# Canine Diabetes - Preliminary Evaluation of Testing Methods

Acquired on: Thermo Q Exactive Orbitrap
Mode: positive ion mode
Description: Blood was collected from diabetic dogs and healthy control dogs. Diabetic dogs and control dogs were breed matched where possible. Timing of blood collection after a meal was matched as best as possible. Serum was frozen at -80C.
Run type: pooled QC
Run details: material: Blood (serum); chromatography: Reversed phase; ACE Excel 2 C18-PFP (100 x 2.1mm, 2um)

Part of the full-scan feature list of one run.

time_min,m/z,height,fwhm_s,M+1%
0.06,149.082,1.2e6,1,-
0.06,172.956,9.2e6,1,-
0.06,113.045,1.7e6,1,-
0.06,129.040,1.1e6,1,-
0.06,127.072,1.0e6,1,-
0.06,434.229,7.3e6,1,29
0.06,90.507,6.7e6,1,-
0.06,758.568,5.5e6,1,47
0.06,784.584,5.3e6,1,44
0.06,124.087,3.8e6,1,-
0.06,145.170,2.4e6,1,-
0.06,786.597,2.1e6,1,40
0.06,144.982,2.1e6,1,3
0.06,810.599,1.9e6,1,47
0.06,126.127,1.7e6,1,-
0.06,808.584,1.4e6,1,45
0.06,81.045,1.1e6,1,-
0.06,87.092,9.5e5,1,-
0.06,247.166,8.9e5,1,-
0.06,794.606,8.3e5,1,61
0.06,83.060,5.6e6,2,8
0.06,406.747,2.9e6,1,50
0.06,419.755,2.6e6,1,51
0.06,101.071,1.9e6,1,-
0.06,420.760,1.3e6,1,42
0.06,139.988,1.0e6,1,-
0.06,432.763,9.8e5,1,55
0.06,130.533,8.4e5,1,-
0.06,282.909,8.3e5,1,16
0.07,111.020,9.1e7,1,-
0.07,112.018,3.6e7,1,-
0.07,109.522,3.6e7,1,-
0.07,98.014,1.5e7,1,-
0.07,99.512,9.4e6,1,-
0.07,89.008,8.2e6,1,-
0.07,131.533,7.0e6,1,-
0.07,111.522,6.7e6,1,-
0.07,181.988,5.2e6,1,-
0.07,113.016,4.9e6,1,-
0.07,112.519,3.5e6,1,-
0.07,100.510,3.5e6,1,-
0.07,91.504,3.2e6,1,-
0.07,186.980,2.7e6,1,7
0.07,132.531,2.7e6,1,-
0.07,111.519,2.1e6,1,-
0.07,140.961,1.4e6,1,-
0.07,114.016,1.3e6,1,-
0.07,226.011,8.3e5,1,-
0.07,110.020,3.6e8,1,-
0.07,98.512,1.5e8,1,-
0.07,89.507,8.0e7,1,-
0.07,182.985,5.8e7,1,5
0.07,102.034,5.6e7,1,-
0.07,110.521,3.6e7,1,-
0.07,109.023,2.3e7,1,-
0.07,141.958,1.3e7,1,2
0.07,81.520,1.1e7,1,-
0.07,97.514,9.5e6,1,-
0.07,99.014,9.0e6,1,-
0.07,154.990,8.8e6,1,4
0.07,167.012,6.2e6,3,5
0.07,77.999,5.2e6,1,-
0.07,122.547,5.2e6,1,-
0.07,102.535,5.0e6,1,-
0.07,113.963,5.0e6,1,4
0.07,88.509,4.8e6,1,-
0.07,90.009,4.6e6,1,-
0.07,180.989,3.6e6,1,-
0.07,117.028,1.8e6,1,-
0.07,224.011,1.7e6,1,-
0.07,145.035,1.7e6,3,4
0.07,138.995,1.7e6,1,-
0.07,104.030,1.4e6,1,-
0.07,328.914,1.4e6,1,-
0.07,119.025,9.5e5,1,-
0.07,148.474,9.5e5,1,-
0.07,287.888,9.3e5,1,-
0.07,162.998,1.1e6,4,-
0.07,130.521,9.5e5,1,-
0.08,171.992,2.9e6,2,3
0.08,199.987,1.5e6,2,-
0.08,130.966,1.2e6,2,-
0.08,158.961,2.6e6,10,2
0.13,101.060,3.9e6,13,6
0.13,115.075,5.0e6,14,-
0.15,74.060,1.7e6,20,-
0.16,129.091,2.7e6,18,-
0.16,143.106,1.5e6,22,-
0.16,87.044,1.3e6,16,-
0.16,125.096,8.8e5,26,9
0.17,113.060,1.1e6,33,-
0.17,111.080,8.6e5,20,-
0.21,157.122,8.4e5,30,-
0.23,127.075,8.8e5,32,-
0.24,119.081,1.3e6,22,-
0.55,118.086,1.7e6,34,6
0.55,158.003,1.6e7,3,5
0.55,120.023,1.4e7,2,2
0.55,130.008,9.9e6,3,3
0.55,148.018,7.0e6,2,4
0.55,134.987,3.7e6,3,2
0.55,143.039,3.4e6,2,4
0.55,106.992,3.4e6,3,1
0.55,125.002,3.3e6,3,1
0.55,176.013,3.1e6,2,4
0.55,152.997,2.6e6,2,3
0.55,102.013,2.2e6,3,2
0.55,97.008,2.2e6,3,-
0.55,138.034,1.9e6,2,4
0.55,161.050,1.6e6,2,5
0.55,166.029,1.1e6,2,5
0.55,198.000,9.3e5,2,-
0.55,174.985,8.7e5,2,-
0.55,172.018,8.7e5,2,7
0.58,127.989,1.8e7,2,5
0.58,141.958,9.6e6,25,-
0.58,143.997,9.5e6,3,3
0.58,139.497,7.6e6,2,-
0.58,182.902,6.8e6,2,1
0.58,107.476,5.7e6,2,-
0.58,159.969,5.3e6,26,3
0.58,84.960,3.2e6,2,-
0.58,167.012,2.8e6,3,5
0.58,223.928,2.8e6,2,3
0.58,127.489,2.7e6,2,-
0.58,151.035,2.4e6,2,11
0.58,116.481,2.2e6,2,-
0.58,130.965,1.4e6,3,-
0.58,162.007,1.4e6,3,-
0.58,105.003,1.3e6,2,15
0.58,148.976,1.3e6,3,-
0.58,146.029,9.5e5,2,11
0.58,100.033,9.3e5,3,-
0.58,241.939,9.1e5,2,-
0.58,200.912,8.4e5,2,-
0.59,90.526,3.2e7,3,0
0.59,118.984,3.1e7,2,0
0.59,109.978,1.6e7,2,-
0.59,125.986,1.6e7,2,15
0.59,99.531,1.2e7,3,1
0.59,79.018,9.0e6,3,-
0.59,130.492,8.3e6,2,-
0.59,98.470,5.7e6,2,-
0.59,88.023,5.5e6,3,-
0.59,128.019,5.1e6,2,12
0.59,118.484,5.0e6,2,-
0.59,102.970,3.9e6,3,-
0.59,81.521,3.7e6,2,-
0.59,70.013,3.6e6,2,-
0.59,102.034,3.6e6,3,-
0.59,117.983,3.3e6,2,-
0.59,117.484,3.0e6,2,-
0.59,82.537,2.2e6,2,-
0.59,110.009,2.2e6,2,11
0.59,91.027,2.1e6,3,-
0.59,122.019,2.0e6,3,-
0.59,89.465,1.9e6,2,-
0.59,136.994,1.7e6,3,-
0.59,126.489,1.6e6,2,-
0.59,154.907,1.6e6,2,-
0.59,108.479,1.5e6,2,-
0.59,119.485,1.3e6,2,-
0.59,149.952,1.3e6,2,-
0.59,138.997,1.2e6,2,-
0.59,181.902,1.1e6,2,-
0.59,116.983,1.0e6,2,-
0.59,171.991,1.0e6,3,-
0.59,129.491,1.0e6,2,-
0.59,97.971,9.6e5,2,14
0.59,132.003,9.3e5,2,-
0.59,106.976,9.2e5,2,-
0.59,109.479,2.3e6,2,-
0.59,150.014,1.8e6,3,4
0.59,108.978,1.6e6,2,-
0.59,128.491,9.4e5,2,-
0.60,136.953,8.7e5,15,-
0.62,140.068,1.8e6,5,-
0.62,163.107,1.2e7,2,6
0.62,145.097,1.1e6,2,6
0.62,133.097,8.3e6,1,5
0.62,116.071,2.3e6,2,5
0.63,147.113,7.9e6,2,6
0.63,130.086,1.1e6,2,5
0.63,139.105,9.4e5,2,6
0.63,169.116,8.5e5,2,7
0.65,179.030,1.1e7,2,4
0.65,195.004,3.2e6,2,3
0.65,178.029,2.7e6,2,-
0.65,231.043,2.2e6,2,5
0.65,127.016,2.2e6,2,-
0.65,100.056,2.1e6,2,-
0.65,90.977,1.7e6,2,-
0.65,75.003,1.6e6,2,-
0.65,142.990,1.5e6,2,-
0.65,283.057,1.4e6,2,6
0.65,247.017,9.0e5,2,6
0.65,163.056,1.9e7,2,4
0.65,89.069,8.6e6,2,5
0.65,111.043,8.0e6,2,2
0.65,162.055,6.1e6,2,-
